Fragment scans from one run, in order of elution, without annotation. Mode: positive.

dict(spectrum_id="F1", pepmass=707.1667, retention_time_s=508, peakList={
    138.0551: 2576,
    167.9414: 3054,
    209.0291: 2635,
    224.0622: 4251,
    225.0453: 3892,
    225.0627: 4072,
    265.0162: 2576,
    299.0555: 3054,
    357.0640: 3892,
    360.0421: 4551,
    365.1358: 10000,
    429.1123: 2576,
    431.1123: 2874,
    579.9825: 5569
})

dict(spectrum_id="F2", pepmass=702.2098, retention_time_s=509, peakList={
    147.1140: 2815,
    207.0318: 6279,
    226.0572: 2712,
    233.0828: 3015,
    247.8371: 3718,
    249.9959: 2764,
    266.9929: 4421,
    299.0653: 4573,
    300.0653: 2815,
    371.1005: 10000,
    429.0925: 3467,
    445.1179: 4473,
    621.4154: 2764,
    698.4288: 3315
})

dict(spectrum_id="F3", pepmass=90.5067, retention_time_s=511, peakList={
    78.9979: 3728,
    88.0023: 10000,
    88.5021: 4272
})

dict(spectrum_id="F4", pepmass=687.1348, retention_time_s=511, peakList={
    79.0631: 562,
    99.0810: 579,
    108.0812: 358,
    117.0902: 380,
    148.9746: 386,
    175.1317: 403,
    233.1716: 397,
    267.1808: 557,
    311.2958: 336,
    554.3759: 369,
    563.3765: 375,
    666.6545: 733,
    684.6311: 364,
    687.1349: 10000
})

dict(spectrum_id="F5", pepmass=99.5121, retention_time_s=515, peakList={
    78.0030: 1010,
    79.0001: 2291,
    88.0040: 8623,
    89.0038: 621,
    96.9431: 679,
    97.0088: 10000,
    97.9525: 563,
    98.0056: 1010
})

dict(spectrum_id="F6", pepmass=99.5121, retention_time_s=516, peakList={
    84.0015: 1096,
    85.8637: 983,
    88.0037: 9634,
    97.0099: 10000,
    98.0087: 2191
})

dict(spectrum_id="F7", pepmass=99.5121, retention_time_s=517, peakList={
    78.9977: 2117,
    79.9973: 1168,
    85.9921: 851,
    88.0049: 4695,
    89.0011: 2554,
    92.9470: 292,
    97.0095: 10000,
    97.9523: 851,
    98.0066: 2043
})

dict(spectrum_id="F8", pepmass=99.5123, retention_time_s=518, peakList={
    78.9997: 723,
    83.0851: 785,
    84.9464: 558,
    88.0053: 3162,
    88.9998: 1509,
    93.0560: 764,
    97.0098: 10000,
    98.0056: 1674
})

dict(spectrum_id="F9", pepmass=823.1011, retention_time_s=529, peakList={
    87.0433: 2700,
    97.0666: 2253,
    99.0794: 4321,
    101.0958: 3118,
    108.0858: 7808,
    115.0765: 4861,
    117.0903: 9922,
    137.1062: 7871,
    166.1281: 5801,
    175.1330: 10000,
    204.1556: 4661,
    233.1743: 5015,
    264.2719: 1898,
    425.3130: 2793
})

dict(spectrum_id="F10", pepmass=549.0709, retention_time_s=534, peakList={
    87.0452: 4780,
    97.0621: 1544,
    99.0800: 3823,
    107.0727: 956,
    108.0850: 9263,
    115.0738: 2769,
    117.0899: 10000,
    143.1047: 1005,
    157.1219: 1078,
    174.9940: 956,
    175.1335: 5640,
    233.1764: 1642,
    265.2607: 1005,
    547.3758: 1005
})

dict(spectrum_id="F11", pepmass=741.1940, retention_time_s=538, peakList={
    147.0657: 1609,
    149.0457: 3579,
    167.0556: 2600,
    225.0433: 1642,
    239.0945: 1472,
    267.0016: 1899,
    281.0508: 1412,
    299.0629: 10000,
    300.0632: 1478,
    344.9754: 1292,
    359.0306: 3240,
    415.0391: 1593,
    429.0927: 1899,
    503.1107: 1494
})

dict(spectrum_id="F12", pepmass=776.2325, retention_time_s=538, peakList={
    167.0548: 3152,
    267.0002: 4236,
    268.9787: 3835,
    281.0474: 3271,
    285.0112: 4236,
    286.0128: 2634,
    299.0628: 5151,
    300.0660: 2964,
    301.0622: 2825,
    355.0710: 8823,
    371.1038: 10000,
    372.1047: 2729,
    429.0962: 3740,
    445.1137: 2354
})

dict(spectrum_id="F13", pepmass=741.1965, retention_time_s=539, peakList={
    149.0438: 1954,
    167.0548: 2379,
    190.9994: 1409,
    225.0430: 2637,
    239.0952: 2303,
    281.0536: 1772,
    283.0311: 1886,
    299.0634: 10000,
    300.0613: 2917,
    301.0633: 1538,
    359.0338: 2167,
    415.0356: 1560,
    429.0921: 2993,
    503.1106: 2144
})

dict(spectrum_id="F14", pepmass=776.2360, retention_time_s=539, peakList={
    149.0455: 3042,
    207.0338: 5249,
    225.0429: 7148,
    267.0028: 6313,
    268.9763: 3347,
    285.0106: 4639,
    299.0626: 6655,
    355.0764: 4678,
    359.0259: 6465,
    371.1031: 10000,
    372.1013: 5020,
    429.0869: 4106,
    445.1239: 3269,
    693.9948: 7109
})

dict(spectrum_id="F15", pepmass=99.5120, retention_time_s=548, peakList={
    75.9250: 817,
    78.9972: 1014,
    88.0042: 4536,
    97.0102: 10000,
    98.0058: 1240
})

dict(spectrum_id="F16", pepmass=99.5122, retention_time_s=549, peakList={
    88.0015: 5879,
    97.0088: 10000,
    97.5102: 1487,
    98.0062: 2095,
    99.5127: 5269
})

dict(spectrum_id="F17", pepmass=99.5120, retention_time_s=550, peakList={
    78.9978: 6499,
    88.0038: 3706,
    89.0022: 2081,
    92.9501: 2639,
    97.0106: 10000
})

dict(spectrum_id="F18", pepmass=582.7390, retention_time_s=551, peakList={
    81.0708: 4646,
    108.0860: 4117,
    117.0904: 7646,
    157.1253: 5294,
    186.1285: 10000,
    351.2272: 7943,
    371.2452: 5410,
    389.2515: 4881,
    408.2652: 4471,
    409.2627: 6118,
    447.2956: 6528,
    467.3275: 5059,
    467.8155: 5470,
    505.3307: 8644
})

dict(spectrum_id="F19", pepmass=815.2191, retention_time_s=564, peakList={
    149.0446: 3435,
    167.0565: 3108,
    221.0831: 3611,
    225.0453: 2800,
    239.0990: 3435,
    250.9692: 2822,
    264.2708: 3960,
    266.9998: 3545,
    285.0051: 4048,
    299.0627: 10000,
    355.0679: 8467,
    356.0756: 3413,
    415.0349: 3721,
    429.0866: 2822
})

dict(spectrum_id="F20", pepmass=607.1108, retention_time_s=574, peakList={
    87.0431: 4688,
    99.0803: 3909,
    101.0954: 1887,
    108.0865: 4373,
    115.0764: 1605,
    117.0908: 10000,
    157.1229: 1619,
    166.1298: 1383,
    175.1339: 5015,
    195.1488: 933,
    233.1758: 1189,
    264.2715: 4756,
    604.4082: 1665,
    604.5965: 1196
})

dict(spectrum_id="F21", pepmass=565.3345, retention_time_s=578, peakList={
    118.0876: 544,
    121.1046: 665,
    155.0299: 484,
    227.0933: 534,
    237.1210: 605,
    243.0870: 685,
    281.3145: 837,
    282.2756: 1371,
    299.3205: 726,
    310.3090: 867,
    327.3425: 978,
    453.2126: 585,
    493.2465: 806,
    565.3351: 10000
})

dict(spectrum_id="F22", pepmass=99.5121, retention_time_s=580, peakList={
    78.9996: 6943,
    81.0320: 1941,
    84.9468: 1647,
    88.0039: 9414,
    89.0024: 2705,
    97.0100: 10000,
    98.0058: 3472
})

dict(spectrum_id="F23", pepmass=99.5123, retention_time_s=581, peakList={
    78.9987: 2246,
    83.9382: 1871,
    88.0052: 6631,
    93.9724: 1604,
    97.0086: 10000,
    98.0039: 1871
})

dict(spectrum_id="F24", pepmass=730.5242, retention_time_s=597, peakList={
    81.0303: 2935,
    87.0432: 3984,
    99.0785: 7041,
    101.0931: 3325,
    108.0839: 4353,
    115.0749: 5894,
    117.0922: 10000,
    175.1330: 4939,
    186.1233: 3105,
    215.1471: 2935,
    233.1790: 3374,
    447.2986: 3838,
    505.3362: 3472,
    679.4523: 3496
})

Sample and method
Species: Homo sapiens
Acquired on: maXis
Material: stool
Clinical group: rotavirus vaccine non-responder
Recent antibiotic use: <6 months
Extract: ethanol extraction
Data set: CMI - UVA Fecal Metabolomics 10.11.2018
Keywords: CMI, GNPS, Fecal, Metabolomics
MassIVE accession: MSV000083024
